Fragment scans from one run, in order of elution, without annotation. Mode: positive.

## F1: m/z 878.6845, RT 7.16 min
**top [60-100%]** 820.619
**high [25-60%]** 763.604
**mid [5-25%]** 791.605 / 762.596 / 184.072

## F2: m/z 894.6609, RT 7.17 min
**top [60-100%]** 836.616
**high [25-60%]** 894.666
**mid [5-25%]** 763.609 / 184.074

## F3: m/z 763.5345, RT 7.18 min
**top [60-100%]** 184.073
**high [25-60%]** 185.076
**mid [5-25%]** 761.167 / 125.000
**low [0-5%]** 511.358

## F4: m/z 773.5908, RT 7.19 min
**top [60-100%]** 762.596 / 184.073
**mid [5-25%]** 725.515 / 632.564 / 185.076
**low [0-5%]** 771.162 / 763.599 / 601.514

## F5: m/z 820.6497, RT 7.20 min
**top [60-100%]** 762.599
**mid [5-25%]** 184.073

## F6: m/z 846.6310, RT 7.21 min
**top [60-100%]** 846.633 / 788.615
**mid [5-25%]** 787.523 / 184.073
**low [0-5%]** 663.535

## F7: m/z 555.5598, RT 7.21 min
**top [60-100%]** 537.533
**high [25-60%]** 265.271
**mid [5-25%]** 535.526 / 519.522 / 267.278 / 266.275 / 264.268
**low [0-5%]** 284.286 / 283.283

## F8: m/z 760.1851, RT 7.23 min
**top [60-100%]** 184.073
**mid [5-25%]** 185.077

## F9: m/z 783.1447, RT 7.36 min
**top [60-100%]** 184.072
**mid [5-25%]** 724.561 / 642.557 / 641.563 / 600.565 / 185.075

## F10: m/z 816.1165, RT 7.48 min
**top [60-100%]** 184.074
**mid [5-25%]** 795.625 / 758.568 / 185.077
**low [0-5%]** 816.123 / 796.637 / 736.564 / 186.078

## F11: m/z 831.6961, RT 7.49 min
**top [60-100%]** 831.695
**high [25-60%]** 773.652
**mid [5-25%]** 184.074
**low [0-5%]** 465.346

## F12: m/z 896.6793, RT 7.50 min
**top [60-100%]** 838.631
**high [25-60%]** 896.678
**mid [5-25%]** 184.073

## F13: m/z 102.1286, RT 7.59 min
**top [60-100%]** 102.128 / 60.047
**high [25-60%]** 60.083
**low [0-5%]** 84.081 / 58.067

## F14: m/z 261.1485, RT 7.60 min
**top [60-100%]** 160.001 / 98.975
**high [25-60%]** 243.121 / 201.010 / 180.148 / 159.018 / 158.991 / 139.999
**mid [5-25%]** 159.031 / 83.086

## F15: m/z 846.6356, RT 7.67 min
**top [60-100%]** 788.671
**high [25-60%]** 846.637
**mid [5-25%]** 787.668 / 184.073

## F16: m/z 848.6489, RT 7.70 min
**top [60-100%]** 848.654 / 790.633
**mid [5-25%]** 184.073

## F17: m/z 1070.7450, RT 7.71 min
**top [60-100%]** 663.448
**mid [5-25%]** 1010.632 / 810.654 / 809.652 / 809.625 / 750.562 / 680.491 / 680.452 / 607.408 / 607.388
**low [0-5%]** 1010.563

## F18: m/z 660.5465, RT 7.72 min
**top [60-100%]** 339.290
**high [25-60%]** 643.523
**mid [5-25%]** 625.531 / 625.504 / 361.273 / 287.237 / 269.226 / 203.172
**low [0-5%]** 361.256 / 337.284 / 337.266 / 121.095

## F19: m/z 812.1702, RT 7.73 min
**top [60-100%]** 810.646 / 809.645 / 788.668 / 787.666
**high [25-60%]** 812.162 / 753.557 / 184.073
**mid [5-25%]** 789.677 / 777.593 / 776.599 / 752.591 / 751.580 / 750.579 / 653.600 / 629.546 / 628.596 / 627.584 / 626.585

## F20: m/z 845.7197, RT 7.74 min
**top [60-100%]** 787.667
**mid [5-25%]** 845.720 / 184.073

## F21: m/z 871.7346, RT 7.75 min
**top [60-100%]** 813.683
**mid [5-25%]** 871.733 / 184.073

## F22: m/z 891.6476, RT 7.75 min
**top [60-100%]** 891.653 / 809.647
**mid [5-25%]** 750.574
**low [0-5%]** 626.581

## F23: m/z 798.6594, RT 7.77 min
**top [60-100%]** 787.666
**high [25-60%]** 750.576 / 184.071
**mid [5-25%]** 788.688 / 788.655 / 626.582 / 391.284
**low [0-5%]** 780.661 / 780.632 / 751.574 / 657.592 / 149.021

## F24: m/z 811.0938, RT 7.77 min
**top [60-100%]** 751.576 / 627.582
**high [25-60%]** 752.582
**mid [5-25%]** 750.574 / 628.593 / 626.588 / 184.073
**low [0-5%]** 787.673

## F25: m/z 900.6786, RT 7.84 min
**top [60-100%]** 900.683 / 842.658
**mid [5-25%]** 813.682 / 184.073
**low [0-5%]** 841.602 / 840.509

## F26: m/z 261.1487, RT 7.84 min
**top [60-100%]** 140.004 / 98.974
**high [25-60%]** 159.033 / 98.985
**mid [5-25%]** 244.119 / 158.998 / 88.112

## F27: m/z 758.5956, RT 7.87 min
**top [60-100%]** 617.586 / 184.073
**mid [5-25%]** 338.278 / 337.274

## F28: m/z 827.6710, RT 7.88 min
**top [60-100%]** 827.677
**mid [5-25%]** 184.073
**low [0-5%]** 825.007 / 819.695 / 818.647 / 809.705 / 809.650 / 782.639 / 776.587 / 769.608 / 768.545 / 647.606 / 437.192 / 185.076

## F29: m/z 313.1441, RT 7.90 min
**top [60-100%]** 313.148 / 149.022 / 91.054
**high [25-60%]** 205.087
**mid [5-25%]** 296.188 / 269.038 / 121.030
**low [0-5%]** 296.242 / 212.131 / 65.040

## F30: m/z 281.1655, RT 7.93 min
**top [60-100%]** 151.028 / 150.026
**high [25-60%]** 149.022
**mid [5-25%]** 281.165 / 207.090 / 206.089
**low [0-5%]** 123.033 / 122.033 / 121.029

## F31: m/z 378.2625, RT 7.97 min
**top [60-100%]** 378.266 / 100.113
**mid [5-25%]** 361.265 / 301.164 / 262.043 / 83.088
**low [0-5%]** 293.190 / 55.060

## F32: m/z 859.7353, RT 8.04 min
**top [60-100%]** 801.682
**mid [5-25%]** 184.072
**low [0-5%]** 758.567

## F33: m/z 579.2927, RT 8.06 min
**top [60-100%]** 301.141
**mid [5-25%]** 579.292

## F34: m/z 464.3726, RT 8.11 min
**top [60-100%]** 464.375
**high [25-60%]** 74.098
**mid [5-25%]** 447.115 / 431.103 / 341.025
**low [0-5%]** 447.410 / 447.132 / 405.367 / 354.365 / 343.020 / 342.023 / 301.152 / 149.019 / 88.116

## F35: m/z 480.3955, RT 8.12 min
**top [60-100%]** 480.391 / 88.114
**high [25-60%]** 89.115
**mid [5-25%]** 463.377 / 167.991
**low [0-5%]** 462.280 / 462.253 / 167.039 / 90.119 / 90.091

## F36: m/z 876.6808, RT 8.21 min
**top [60-100%]** 876.680
**high [25-60%]** 818.688
**mid [5-25%]** 184.072
**low [0-5%]** 846.662 / 845.659 / 817.700

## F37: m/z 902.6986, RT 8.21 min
**top [60-100%]** 902.694 / 815.695
**mid [5-25%]** 844.679 / 184.072
**low [0-5%]** 820.672

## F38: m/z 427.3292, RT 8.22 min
**top [60-100%]** 427.325
**mid [5-25%]** 418.316 / 344.978 / 264.263 / 185.116 / 162.947 / 105.027
**low [0-5%]** 418.828 / 383.204 / 383.182 / 297.231 / 264.279 / 262.981 / 222.011 / 165.089 / 149.104 / 93.072 / 86.098

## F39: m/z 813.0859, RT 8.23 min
**top [60-100%]** 671.620 / 650.646 / 184.072
**high [25-60%]** 809.581 / 632.644 / 632.618
**mid [5-25%]** 810.624 / 810.598 / 808.581 / 808.549 / 795.644 / 788.593 / 787.629 / 787.595 / 672.632 / 671.583 / 651.631 / 615.566

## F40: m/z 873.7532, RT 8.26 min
**top [60-100%]** 815.698
**mid [5-25%]** 873.751 / 184.073

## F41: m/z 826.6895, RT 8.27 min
**top [60-100%]** 815.701
**mid [5-25%]** 816.704 / 778.604 / 654.616 / 184.073
**low [0-5%]** 475.415 / 279.160

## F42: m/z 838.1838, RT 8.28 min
**top [60-100%]** 779.609
**high [25-60%]** 778.606 / 655.616 / 654.613
**mid [5-25%]** 838.180

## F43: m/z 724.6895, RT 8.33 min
**top [60-100%]** 724.695
**mid [5-25%]** 664.467 / 664.435 / 59.064
**low [0-5%]** 707.492 / 689.504 / 665.465 / 663.459 / 609.562 / 609.519 / 608.404 / 552.327 / 496.271 / 446.393 / 429.378 / 370.358 / 165.091 / 88.114

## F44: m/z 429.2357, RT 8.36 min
**top [60-100%]** 429.241
**high [25-60%]** 165.090
**mid [5-25%]** 411.361 / 303.237 / 219.134 / 191.107 / 177.091 / 163.111
**low [0-5%]** 401.334 / 261.187 / 247.179 / 205.120 / 187.117 / 175.116 / 151.072 / 149.095 / 88.115 / 59.062

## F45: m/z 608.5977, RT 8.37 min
**top [60-100%]** 590.588
**high [25-60%]** 608.600 / 250.255
**mid [5-25%]** 572.574 / 560.570 / 313.151 / 236.238
**low [0-5%]** 268.268 / 264.276

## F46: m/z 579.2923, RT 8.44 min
**top [60-100%]** 301.142
**mid [5-25%]** 579.293

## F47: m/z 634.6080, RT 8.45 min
**top [60-100%]** 616.601
**high [25-60%]** 634.615 / 262.255
**mid [5-25%]** 617.423 / 598.591 / 369.350 / 280.266
**low [0-5%]** 250.255

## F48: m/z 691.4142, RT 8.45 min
**top [60-100%]** 413.267
**high [25-60%]** 691.418 / 301.142

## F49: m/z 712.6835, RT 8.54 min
**top [60-100%]** 644.592 / 369.350 / 88.113
**high [25-60%]** 607.604 / 370.351 / 89.115 / 59.063
**mid [5-25%]** 694.640 / 694.557 / 668.573 / 654.624 / 650.610 / 624.632 / 623.604 / 606.614 / 605.615 / 551.497 / 343.237

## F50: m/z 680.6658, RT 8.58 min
**top [60-100%]** 680.665 / 663.451
**mid [5-25%]** 607.392 / 551.327 / 495.265 / 59.063

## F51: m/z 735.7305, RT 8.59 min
**top [60-100%]** 735.732
**mid [5-25%]** 630.611 / 88.113
**low [0-5%]** 733.423 / 727.565 / 700.626 / 653.576 / 648.639 / 648.618 / 630.654 / 612.615 / 357.971 / 351.235 / 264.256 / 185.076 / 184.075 / 102.125 / 59.061

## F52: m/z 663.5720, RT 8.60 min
**top [60-100%]** 663.576
**high [25-60%]** 607.388 / 551.325 / 495.263 / 369.350
**mid [5-25%]** 439.200 / 295.228
**low [0-5%]** 645.557 / 603.467 / 549.464 / 477.439 / 383.139 / 287.275 / 277.214 / 277.185 / 259.243 / 161.137 / 147.111

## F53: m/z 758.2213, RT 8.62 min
**top [60-100%]** 758.220
**mid [5-25%]** 503.106 / 429.087 / 341.017 / 281.051 / 184.072
**low [0-5%]** 755.804 / 741.200 / 415.035 / 369.121 / 355.069 / 326.965 / 295.103 / 266.996 / 221.084 / 207.030 / 147.065

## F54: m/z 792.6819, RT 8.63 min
**top [60-100%]** 385.272 / 310.310
**high [25-60%]** 603.536 / 493.389
**mid [5-25%]** 775.626 / 774.530 / 651.522 / 641.564 / 641.531 / 607.568 / 519.403 / 495.402 / 491.381 / 184.072 / 88.113
**low [0-5%]** 775.673 / 775.534 / 311.320

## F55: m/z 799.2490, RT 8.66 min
**top [60-100%]** 799.251
**mid [5-25%]** 392.288 / 391.285 / 149.023 / 59.063
**low [0-5%]** 781.673 / 737.447 / 712.649 / 687.485 / 636.610 / 521.482 / 409.314 / 409.257 / 279.158 / 261.152 / 184.074 / 167.031 / 150.027

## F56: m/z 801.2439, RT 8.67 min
**top [60-100%]** 801.247
**high [25-60%]** 219.174
**mid [5-25%]** 784.518 / 660.641 / 393.294 / 184.074
**low [0-5%]** 783.666 / 741.357 / 699.514 / 696.961 / 659.663 / 659.614 / 658.596 / 519.375 / 411.238 / 392.286 / 203.145 / 59.062

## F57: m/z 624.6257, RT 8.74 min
**top [60-100%]** 624.622
**high [25-60%]** 606.616
**mid [5-25%]** 607.569 / 589.555 / 337.273
**low [0-5%]** 588.611 / 340.353 / 284.294 / 266.282

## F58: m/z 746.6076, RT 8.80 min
**top [60-100%]** 746.601 / 369.351
**mid [5-25%]** 711.575 / 184.075
**low [0-5%]** 729.571 / 661.557 / 370.359

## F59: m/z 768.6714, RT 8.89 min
**top [60-100%]** 768.665
**mid [5-25%]** 579.533 / 495.402 / 467.372
**low [0-5%]** 627.533 / 184.074 / 88.113

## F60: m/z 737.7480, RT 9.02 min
**top [60-100%]** 737.749
**mid [5-25%]** 650.643 / 632.632 / 88.113
**low [0-5%]** 720.590 / 720.516 / 702.578 / 579.532 / 264.268

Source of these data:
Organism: Mus musculus
Sample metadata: time: 16 weeks of age; strain: C57BL/6; material: plasma; treatment: high-fat diet plus streptozotocin
Title: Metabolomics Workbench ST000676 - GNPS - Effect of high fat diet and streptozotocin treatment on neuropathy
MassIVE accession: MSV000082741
